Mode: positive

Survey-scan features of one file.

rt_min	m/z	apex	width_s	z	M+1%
3.68	260.166	1.4e4	3	1	15
3.68	737.401	4.9e3	3	-	-
3.68	884.682	4.2e3	2	-	-
3.69	344.874	4.0e3	31	-	-
3.69	165.046	3.8e3	103	-	-
3.69	523.003	3.6e3	2	3	73
3.72	537.678	4.2e3	2	3	80
3.73	818.781	4.6e3	3	3	115
3.73	552.353	4.3e3	2	3	76
3.74	257.979	6.1e3	3	-	-
3.74	282.907	4.0e3	17	-	-
3.74	169.046	5.3e3	22	-	-
3.75	337.227	2.2e4	2	-	-
3.75	567.026	4.2e3	2	3	87
3.76	264.121	5.4e3	3	-	-
3.76	61.008	4.1e3	72	-	-
3.76	326.084	6.1e3	3	-	-
3.76	581.703	4.6e3	3	3	83
3.77	272.933	9.4e3	117	-	-
3.77	82.014	3.6e3	127	-	-
3.77	596.382	3.8e3	3	3	105
3.78	761.911	6.8e3	2	-	-
3.78	914.089	6.4e3	2	-	-
3.78	914.290	6.3e3	3	-	-
3.78	156.040	5.2e3	130	-	-
3.78	914.495	4.8e3	3	-	-
3.78	762.250	4.4e3	3	-	-
3.78	761.748	4.2e3	3	3	123
3.78	913.889	5.6e3	3	-	-
3.79	255.945	2.0e4	40	-	-
3.79	385.146	1.2e4	3	1	16
3.79	232.927	9.4e3	109	-	-
3.79	611.052	3.8e3	3	-	-
3.80	126.989	4.0e3	123	-	-
3.82	363.217	1.4e4	3	1	22
3.82	184.002	1.0e4	126	-	-
3.83	239.969	9.3e3	3	-	-
3.83	758.567	1.4e4	23	-	-
3.83	158.961	5.2e3	129	-	-
3.84	134.117	6.9e3	92	-	-
3.84	218.151	4.2e3	27	-	-
3.85	239.966	9.6e3	103	-	-
3.85	361.201	7.8e3	3	1	21
3.86	124.086	5.4e3	44	-	-
3.86	398.762	4.0e3	26	-	-
3.86	282.907	3.9e3	7	-	-
3.86	112.978	8.7e3	129	-	-
3.87	732.551	3.9e3	19	-	-
3.88	81.520	1.2e4	82	-	-
3.89	784.583	5.8e3	20	-	-
3.90	759.571	6.2e3	24	-	-
3.91	572.864	3.6e3	2	2	65
3.92	782.564	7.5e3	20	-	-
3.92	699.131	4.8e3	2	-	-
3.92	573.115	3.9e3	2	-	-
3.92	932.176	3.7e3	2	-	-
3.92	699.382	3.6e3	2	-	-
3.93	786.597	8.2e3	16	1	39
3.93	780.549	5.1e3	21	-	-
3.93	584.122	4.3e3	2	-	-
3.93	301.075	4.2e3	9	-	-
3.93	583.873	4.0e3	2	-	-
3.94	760.582	1.8e4	20	1	42
3.94	399.769	5.4e3	23	-	-
3.94	594.876	4.2e3	2	2	86
3.94	595.128	5.2e3	3	-	-
3.95	606.134	5.8e3	3	-	-
3.95	802.505	3.8e3	2	-	-
3.95	605.885	4.6e3	2	2	109
3.96	617.142	6.7e3	2	-	-
3.96	616.891	5.5e3	3	2	95
3.96	816.848	4.2e3	1	-	-
3.96	831.514	5.4e3	3	-	-
3.96	618.379	4.1e3	2	-	-
3.97	627.897	6.8e3	3	2	80
3.97	629.384	4.9e3	2	-	-
3.97	629.137	4.7e3	3	2	71
3.97	787.603	3.6e3	1	-	-
3.97	783.569	3.6e3	16	-	-
3.97	628.151	8.7e3	3	-	-
3.97	831.853	4.0e3	3	-	-
3.98	638.903	7.2e3	3	2	105
3.98	640.393	6.6e3	2	-	-
3.98	797.057	4.9e3	3	-	-
3.98	640.143	4.6e3	2	2	88
3.98	639.657	3.8e3	2	-	-
3.98	639.159	1.0e4	3	-	-
3.98	649.909	8.7e3	3	2	104
3.98	523.738	4.6e3	2	-	-
3.98	845.858	4.4e3	2	3	106
3.98	688.551	3.9e3	2	-	-
3.99	650.161	1.2e4	3	-	-
3.99	651.398	7.1e3	3	-	-
3.99	860.529	5.8e3	2	3	108
3.99	650.663	4.2e3	2	-	-
3.99	661.168	1.5e4	3	-	-
3.99	660.917	1.0e4	3	2	102
3.99	662.407	7.7e3	3	2	40
3.99	875.206	6.2e3	4	-	-
3.99	662.156	6.1e3	3	2	92
3.99	532.341	5.1e3	2	-	-
3.99	651.148	4.9e3	3	2	93
3.99	533.733	4.5e3	2	-	-
3.99	532.743	4.4e3	2	-	-
3.99	876.865	4.2e3	2	3	101
3.99	524.726	3.9e3	2	-	-
4.00	875.215	6.2e3	2	-	-
4.00	532.543	6.1e3	2	-	-
4.00	533.533	5.9e3	3	-	-
4.00	661.669	5.8e3	2	-	-
4.00	875.878	5.8e3	2	-	-
4.00	533.327	4.4e3	3	-	-
4.00	891.541	4.3e3	2	3	134
4.00	672.174	1.8e4	2	-	-
4.00	671.923	1.3e4	2	2	107
4.00	673.412	1.0e4	2	1	27
4.00	541.344	9.7e3	3	-	-
4.00	673.162	8.8e3	2	2	89
4.00	542.336	8.8e3	3	-	-
4.00	541.146	8.1e3	2	-	-
4.00	541.550	7.7e3	3	-	-
4.00	889.887	7.6e3	3	3	121
4.00	542.135	7.4e3	3	-	-
4.00	542.538	6.8e3	2	-	-
4.00	672.675	6.7e3	2	-	-
4.00	714.372	5.4e3	3	3	85
4.00	551.542	4.2e3	2	-	-
4.00	673.914	3.8e3	2	2	73
4.01	683.181	2.2e4	2	2	44
4.01	682.929	1.5e4	3	2	104
4.01	550.152	1.5e4	2	-	-
4.01	684.420	1.2e4	3	1	24
4.01	551.142	1.2e4	3	-	-
4.01	684.168	1.0e4	3	2	87
4.01	550.352	9.4e3	3	-	-
4.01	549.952	9.0e3	3	-	-
4.01	550.943	8.9e3	3	-	-
4.01	904.559	8.2e3	3	3	151
4.01	551.341	7.6e3	2	1	50
4.01	906.546	6.1e3	3	-	-
4.01	546.746	5.9e3	2	-	-
4.01	550.552	5.2e3	2	-	-
4.01	678.921	4.8e3	3	-	-
4.01	546.546	4.4e3	2	-	-
4.01	906.880	4.3e3	3	-	-
4.01	546.947	4.3e3	2	-	-
4.01	537.940	3.6e3	2	-	-
4.01	215.923	3.4e4	3	-	-
4.02	694.187	2.7e4	2	-	-
4.02	558.957	2.1e4	2	-	-
4.02	693.938	1.8e4	2	2	105
4.02	559.949	1.8e4	2	1	45
4.02	559.159	1.7e4	2	-	-
4.02	695.426	1.6e4	2	-	-
4.02	558.755	1.4e4	2	-	-
4.02	560.150	1.2e4	2	-	-
4.02	919.234	1.1e4	2	3	143
4.02	555.556	7.6e3	2	-	-
4.02	695.933	6.0e3	2	-	-
4.02	552.138	5.7e3	2	-	-
4.02	685.664	4.6e3	2	-	-
4.02	556.539	4.0e3	2	-	-
4.02	685.914	3.6e3	2	-	-
4.03	705.196	3.0e4	3	2	43
4.03	567.763	2.8e4	2	-	-
4.03	568.755	2.2e4	2	-	-
4.03	567.965	2.2e4	2	-	-
4.03	704.944	2.1e4	2	2	110
4.03	567.561	1.8e4	2	-	-
4.03	706.433	1.8e4	3	1	26
4.03	568.553	1.7e4	3	-	-
4.03	568.953	1.5e4	3	1	49
4.03	933.912	1.5e4	2	3	132
4.03	559.746	1.2e4	3	-	-
4.03	568.163	1.1e4	3	-	-
4.03	694.688	9.6e3	3	-	-
4.03	695.173	9.6e3	3	2	118
4.03	569.155	8.1e3	3	1	38
4.03	935.561	7.9e3	2	3	127
4.03	569.548	7.7e3	2	-	-
4.03	706.933	7.5e3	2	2	62
4.03	559.360	6.8e3	2	-	-
4.03	920.890	6.3e3	2	3	125
4.03	696.673	6.3e3	2	-	-
4.03	564.559	6.1e3	2	-	-
4.03	700.939	6.0e3	3	-	-
4.03	564.156	6.0e3	2	-	-
4.03	560.348	5.2e3	3	-	-
4.03	689.929	4.9e3	3	-	-
4.03	555.752	4.2e3	2	-	-
4.03	706.184	1.4e4	3	2	100
4.03	569.749	9.6e3	3	-	-
4.03	564.357	8.8e3	3	-	-
4.03	573.361	7.4e3	2	-	-
4.03	574.152	6.3e3	2	-	-
4.03	711.941	5.8e3	3	-	-
4.03	577.165	5.7e3	2	-	-
4.03	565.349	5.0e3	2	1	57
4.03	578.953	5.0e3	2	-	-
4.03	589.954	4.2e3	2	-	-
4.03	573.564	4.0e3	2	-	-
4.04	716.201	3.6e4	2	2	45
4.04	577.562	2.9e4	1	-	-
4.04	576.768	2.7e4	2	-	-
4.04	576.365	2.7e4	2	-	-
4.04	577.761	2.5e4	2	-	-
4.04	715.948	2.3e4	2	2	124
4.04	577.358	2.3e4	2	-	-
4.04	717.439	2.0e4	2	2	44
4.04	963.256	1.7e4	3	3	171
4.04	948.586	1.5e4	2	3	167
4.04	717.191	1.5e4	2	2	100
4.04	576.969	1.4e4	2	-	-
4.04	578.353	1.1e4	2	-	-
4.04	573.164	1.1e4	3	-	-
4.04	577.959	8.9e3	3	-	-
4.04	950.242	8.3e3	2	3	137
4.04	572.961	7.3e3	2	-	-
4.04	574.356	4.7e3	2	-	-
4.04	589.755	3.8e3	2	-	-
4.04	711.692	3.7e3	2	2	123
4.04	586.567	3.6e4	2	-	-
4.04	726.957	2.9e4	3	2	116
4.04	586.162	2.9e4	3	-	-
4.04	728.447	2.6e4	3	-	-
4.04	585.775	2.2e4	2	-	-
4.04	728.198	1.8e4	3	2	101
4.04	586.766	1.8e4	3	-	-
4.04	587.561	1.4e4	3	-	-
4.04	581.968	1.3e4	2	-	-
4.04	578.556	1.3e4	3	-	-
4.04	964.914	1.1e4	3	3	130
4.04	728.948	1.1e4	2	1	66
4.04	578.754	9.3e3	3	-	-
4.04	581.765	8.4e3	2	-	-
4.04	718.688	7.7e3	3	-	-
4.04	582.757	7.6e3	2	-	-
4.04	587.760	6.7e3	2	-	-
4.04	582.365	5.6e3	2	-	-
4.04	805.447	5.0e3	2	-	-
4.04	598.761	4.6e3	2	-	-
4.04	732.436	3.8e3	2	-	-
4.05	739.451	2.7e4	3	2	48
4.05	595.571	1.8e4	3	1	41
4.05	582.166	1.2e4	3	1	48
4.05	590.570	1.1e4	3	-	-
4.05	591.764	1.0e4	3	-	-
4.05	582.958	8.8e3	2	-	-
4.05	414.335	8.4e3	3	-	-
4.05	585.976	7.7e3	2	-	-
4.05	591.563	7.6e3	2	-	-
4.05	722.946	7.6e3	4	-	-
4.05	591.173	6.8e3	2	-	-
4.05	733.952	6.5e3	2	-	-
4.05	805.198	5.6e3	2	-	-
4.05	607.565	5.4e3	2	-	-
4.05	588.350	4.6e3	1	-	-
4.05	580.557	4.1e3	2	-	-
4.05	580.755	3.6e3	1	-	-
4.05	594.969	3.5e4	3	-	-
4.05	737.960	3.0e4	2	2	130
4.05	594.579	2.3e4	3	-	-
4.05	596.163	2.2e4	3	1	19
4.05	977.938	2.2e4	2	3	165
4.05	738.715	2.1e4	3	-	-
4.05	963.264	1.9e4	3	3	157
4.05	739.204	1.9e4	3	2	117
4.05	590.771	1.6e4	2	-	-
4.05	595.963	1.6e4	3	-	-
4.05	596.366	1.5e4	3	-	-
4.05	590.975	1.3e4	2	-	-
4.05	979.589	1.3e4	2	3	138
4.05	594.774	1.2e4	3	1	61
4.05	599.375	1.1e4	3	-	-
4.05	729.691	7.3e3	3	-	-
4.05	591.965	6.5e3	2	-	-
4.05	734.206	4.9e3	2	-	-
4.05	722.697	4.3e3	2	-	-
4.06	748.969	3.4e4	2	2	132
4.06	603.387	3.1e4	3	-	-
4.06	750.460	3.0e4	2	-	-
4.06	992.611	2.6e4	2	3	161
4.06	749.722	2.3e4	2	-	-
4.06	604.375	2.2e4	3	1	41
4.06	750.210	2.2e4	2	2	112
4.06	599.575	2.1e4	2	-	-
4.06	605.170	2.0e4	3	-	-
4.06	604.768	1.8e4	3	-	-
4.06	599.776	1.6e4	2	-	-
4.06	994.268	1.4e4	2	3	142
4.06	750.961	1.3e4	2	-	-
4.06	740.699	9.3e3	2	-	-
4.06	751.697	9.2e3	3	-	-
4.06	600.567	9.2e3	3	-	-
4.06	600.366	8.8e3	2	-	-
4.06	744.961	8.5e3	3	2	47
4.06	751.452	8.0e3	2	2	93
4.06	599.979	8.0e3	2	-	-
4.06	604.574	8.0e3	2	-	-
4.06	745.214	7.1e3	2	-	-
4.06	506.314	5.4e3	2	-	-
4.06	592.966	4.4e3	1	-	-
4.06	995.923	3.7e3	1	-	-
4.06	759.975	3.5e4	3	2	139
4.06	613.181	2.7e4	2	-	-
4.06	604.969	2.3e4	3	-	-
4.06	608.584	1.9e4	3	-	-
4.06	603.582	1.3e4	3	-	-
4.06	608.181	1.3e4	2	-	-
4.06	613.378	9.8e3	2	-	-
4.06	600.768	7.5e3	2	-	-
4.06	616.172	6.8e3	2	-	-
4.06	756.219	6.6e3	2	-	-
4.06	257.975	5.6e3	3	-	-
4.06	510.644	5.3e3	2	-	-
4.06	514.313	5.1e3	1	3	117
4.06	625.375	5.1e3	1	-	-
4.06	592.764	5.0e3	2	-	-
4.06	996.243	4.9e3	2	-	-
4.06	503.311	4.3e3	2	-	-
4.06	744.706	4.1e3	2	-	-
4.06	600.969	3.7e3	1	-	-
4.07	608.383	2.3e4	3	-	-
4.07	613.575	2.3e4	2	-	-
4.07	761.219	2.2e4	3	2	123
4.07	613.976	2.1e4	2	-	-
4.07	612.386	1.7e4	2	-	-
4.07	761.968	1.5e4	3	-	-
4.07	520.992	1.5e4	3	-	-
4.07	618.180	1.4e4	2	1	52
4.07	609.373	1.3e4	3	1	47
4.07	762.710	1.1e4	3	-	-
4.07	520.167	1.1e4	2	-	-
4.07	622.185	1.0e4	2	-	-
4.07	617.980	9.9e3	1	-	-
4.07	614.176	9.8e3	2	-	-
4.07	608.785	9.8e3	2	-	-
4.07	609.575	9.3e3	2	1	63
4.07	762.459	8.6e3	2	2	105
4.07	755.968	7.2e3	3	2	50
4.07	598.165	7.1e3	2	-	-
4.07	513.821	6.7e3	2	-	-
4.07	625.176	6.5e3	2	-	-
4.07	607.171	6.2e3	2	-	-
4.07	607.366	5.9e3	3	-	-
4.07	601.569	5.8e3	2	-	-
4.07	510.815	5.6e3	2	-	-
4.07	601.769	5.5e3	2	-	-
4.07	506.147	5.3e3	2	-	-
4.07	509.996	4.6e3	1	-	-
4.07	512.996	4.2e3	1	-	-
4.07	621.986	2.9e4	2	-	-
4.07	772.223	2.7e4	2	2	109
4.07	617.188	2.4e4	2	-	-
4.07	622.380	2.3e4	3	-	-
4.07	617.388	2.0e4	2	-	-
4.07	621.194	2.0e4	2	-	-
4.07	772.974	1.9e4	3	2	57
4.07	616.985	1.4e4	2	-	-
4.07	622.981	1.4e4	2	-	-
4.07	773.716	1.2e4	2	-	-
4.07	520.822	1.1e4	2	3	112
4.07	618.382	9.8e3	2	-	-
4.07	617.591	9.7e3	2	-	-
4.07	521.822	9.6e3	2	-	-
4.07	766.970	9.6e3	3	-	-
4.07	521.653	8.8e3	2	-	-
4.07	606.971	7.9e3	2	-	-
4.07	633.979	7.8e3	2	-	-
4.07	520.006	6.5e3	2	3	107
4.07	634.178	6.4e3	1	-	-
4.07	522.648	6.4e3	2	-	-
4.07	517.328	6.2e3	2	-	-
4.07	767.226	6.0e3	2	-	-
4.07	517.499	5.5e3	2	-	-
4.07	755.714	4.4e3	2	-	-
4.07	282.907	4.1e3	5	-	-
4.08	630.791	3.6e4	3	1	44
4.08	625.991	3.0e4	2	-	-
4.08	783.228	2.9e4	3	2	113
4.08	626.193	2.7e4	2	-	-
4.08	629.998	2.5e4	3	-	-
4.08	528.162	1.8e4	3	3	111
4.08	527.507	1.8e4	2	2	40
4.08	625.788	1.8e4	1	-	-
4.08	630.990	1.5e4	2	-	-
4.08	626.393	1.4e4	2	-	-
4.08	525.493	1.3e4	2	-	-
4.08	524.667	1.1e4	2	3	60
4.08	528.989	1.1e4	2	3	127
4.08	627.183	9.4e3	2	-	-
4.08	525.322	9.0e3	2	3	114
4.08	633.783	8.6e3	2	-	-
4.08	518.155	8.5e3	2	-	-
4.08	524.503	6.7e3	2	2	100
4.08	527.840	6.5e3	1	-	-
4.08	794.238	3.1e4	2	2	119
4.08	631.588	3.0e4	3	-	-
4.08	634.794	3.0e4	3	-	-
4.08	631.188	2.7e4	2	-	-
